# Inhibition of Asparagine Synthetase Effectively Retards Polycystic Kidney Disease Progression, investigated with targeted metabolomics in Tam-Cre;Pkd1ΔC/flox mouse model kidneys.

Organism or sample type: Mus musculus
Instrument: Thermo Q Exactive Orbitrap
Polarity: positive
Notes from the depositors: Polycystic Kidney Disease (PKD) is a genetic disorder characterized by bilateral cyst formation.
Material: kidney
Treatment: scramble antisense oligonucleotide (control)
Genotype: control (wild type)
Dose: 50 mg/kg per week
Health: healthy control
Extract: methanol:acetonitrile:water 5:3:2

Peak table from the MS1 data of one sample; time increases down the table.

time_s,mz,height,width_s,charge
119,197.154,7.9e4,6,-
120,388.306,1.2e6,1,1
120,508.376,4.1e5,3,1
120,171.149,3.3e5,41,-
120,351.017,3.0e5,5,1
120,202.144,1.6e5,2,-
120,408.258,1.5e5,9,-
120,184.073,1.1e5,11,-
120,382.295,1.4e6,1,1
120,320.295,4.1e5,6,-
120,200.237,3.5e5,1,-
120,432.763,2.4e5,8,-
120,440.314,2.3e5,2,-
120,304.230,1.6e5,1,-
120,199.131,1.6e5,2,-
120,419.756,1.4e5,9,-
120,256.154,9.4e4,1,-
120,85.076,1.5e6,2,-
120,346.310,2.6e5,6,1
120,377.228,2.4e5,5,2
120,420.764,2.2e5,9,-
120,407.250,2.0e5,8,-
120,180.102,9.8e4,1,-
120,526.314,9.1e4,11,-
120,103.087,7.6e4,2,-
120,387.358,2.5e5,1,-
120,112.520,1.9e5,6,-
120,566.346,1.5e5,4,-
120,480.345,1.4e5,3,-
120,315.178,1.3e5,1,-
120,293.196,1.1e5,1,-
120,412.242,1.1e5,11,-
120,572.371,9.6e4,1,-
121,280.263,1.2e6,1,1
121,99.014,2.9e5,2,-
121,424.260,2.6e5,8,2
121,407.756,2.3e5,9,-
121,415.261,2.3e5,9,2
121,154.990,1.4e6,2,1
121,423.289,5.4e5,1,1
121,113.071,3.0e5,2,-
121,459.488,1.8e5,1,-
121,805.557,1.7e5,10,-
121,438.321,1.7e5,2,-
121,433.265,1.6e5,6,-
121,414.321,9.6e5,2,1
121,214.253,6.7e5,2,1
121,244.137,3.1e5,2,-
121,345.206,2.7e5,2,-
121,783.572,1.4e5,8,-
121,812.544,1.4e5,7,-
121,342.189,1.3e5,9,-
121,223.988,5.2e5,24,-
121,276.269,5.2e5,1,-
121,376.175,1.9e5,1,-
121,351.785,1.7e5,6,-
121,378.744,1.4e5,9,-
121,359.149,1.3e5,1,-
121,369.352,1.3e5,7,-
121,272.295,1.2e5,1,-
121,213.110,9.7e4,1,-
121,265.141,9.7e4,1,-
121,357.301,9.3e4,4,-
121,240.196,9.2e4,1,-
121,412.741,8.9e4,7,-
121,227.201,8.1e4,4,-
121,816.704,7.8e4,7,-
122,724.528,1.5e6,14,1
122,342.278,8.8e5,10,2
122,214.180,4.6e5,2,-
122,240.232,4.4e5,2,1
122,423.758,4.2e5,8,-
122,365.277,4.0e5,1,-
122,186.131,3.8e5,7,-
122,394.295,3.7e5,2,1
122,130.533,3.4e5,22,-
122,804.554,3.4e5,11,-
122,258.206,3.0e5,1,-
122,81.619,2.8e5,14,-
122,330.246,1.9e5,1,-
122,87.401,1.7e5,15,-
122,286.274,1.6e5,1,-
122,438.298,1.2e5,2,-
122,796.585,1.2e5,11,1
122,243.159,1.1e5,2,-
122,85.395,9.7e4,16,-
122,436.766,9.3e4,7,-
122,678.471,8.9e4,6,-
122,425.311,8.4e4,2,-
122,183.988,7.6e4,6,-
122,792.554,4.1e5,15,-
122,227.164,2.2e5,2,-
122,77.952,1.8e5,10,-
122,568.340,1.4e5,5,1
122,583.255,1.4e5,1,-
122,297.242,1.2e5,4,-
122,757.555,1.2e5,12,-
122,718.466,1.1e5,4,-
122,87.177,9.8e4,14,-
122,447.293,9.6e4,1,-
122,176.110,9.1e4,1,-
122,794.563,8.8e4,10,-
122,166.086,8.2e4,4,-
122,78.063,7.6e4,10,-
122,85.076,1.6e6,1,-
122,295.227,1.3e6,2,1
122,406.748,3.9e5,10,-
122,124.087,3.3e5,4,-
122,795.607,2.7e5,12,-
122,378.243,2.6e5,8,-
122,317.196,2.4e5,1,-
122,811.669,2.0e5,12,-
122,288.641,1.7e5,1,1
122,99.081,1.6e5,2,-
122,421.265,1.3e5,6,-
122,466.329,1.1e5,2,-
122,106.065,9.8e4,1,-
122,775.547,9.2e4,14,-
122,566.382,8.0e4,7,-
123,440.337,1.2e6,1,1
123,353.230,7.5e5,2,1
123,313.237,6.4e5,2,1
123,318.300,4.7e5,2,1
123,731.607,2.9e5,12,-
123,213.600,2.3e5,2,-
123,544.339,2.1e5,4,1
123,705.591,2.0e5,10,-
123,203.091,1.8e5,1,-
123,228.269,1.6e5,2,-
123,358.295,1.4e5,1,-
123,294.155,1.3e5,1,-
123,81.731,1.1e5,13,-
123,720.554,7.9e4,10,-
123,302.305,1.0e6,1,1
123,299.110,1.0e6,2,1
123,277.128,8.8e5,2,1
123,347.222,4.0e5,1,-
123,427.267,3.2e5,1,1
123,387.274,2.3e5,2,-
123,157.050,1.7e5,1,-
123,430.748,1.3e5,7,-
123,322.186,1.1e5,1,-
123,84.621,1.0e5,13,-
123,272.186,8.7e4,1,-
123,329.316,1.8e6,1,1
123,405.285,5.3e5,2,1
123,88.066,3.6e5,5,-
123,84.510,2.5e5,6,-
123,464.337,2.0e5,1,-
123,763.594,1.5e5,12,-
123,608.392,1.5e5,7,1
123,84.398,1.4e5,13,-
123,828.553,1.2e5,5,-
123,258.279,4.8e5,1,-
123,84.286,3.6e5,15,-
123,225.196,1.1e5,1,-
124,650.439,4.9e5,4,1
124,213.142,2.6e5,7,-
124,494.812,1.9e5,3,-
124,652.419,1.6e5,2,-
124,199.169,1.2e5,3,-
124,149.023,1.7e5,1,-
124,331.675,1.6e5,4,2
124,136.022,1.6e5,2,-
124,223.096,1.2e5,1,-
124,90.008,1.2e5,2,-
124,131.093,9.4e4,2,-
124,309.164,7.9e4,2,-
124,316.660,6.1e5,2,2
124,306.152,3.4e5,2,-
124,297.146,3.1e5,1,2
124,214.253,3.0e5,2,-
124,317.660,2.8e5,2,2
124,211.133,2.6e5,2,-
124,290.284,2.2e5,2,-
124,307.150,1.6e5,1,-
124,298.144,9.7e4,1,-
124,162.076,9.6e4,15,-
124,724.440,8.9e4,5,-
124,340.258,7.6e4,4,-
124,85.076,1.9e6,2,-
124,523.300,7.1e5,2,2
124,446.327,5.9e5,1,1
124,537.315,5.6e5,2,2
124,766.575,5.4e5,11,-
124,110.071,4.8e5,2,-
124,124.086,3.9e5,2,-
124,115.050,2.5e5,2,-
124,466.352,2.0e5,1,-
124,275.633,2.0e5,2,-
124,497.362,1.9e5,1,-
124,534.296,1.8e5,2,-
124,770.601,1.8e5,10,-
124,774.544,1.7e5,13,-
124,318.657,1.7e5,2,-
124,131.094,1.5e5,2,-
124,161.154,1.4e5,1,-
124,784.982,1.4e5,2,1
124,320.167,1.3e5,2,-
124,295.149,1.2e5,2,-
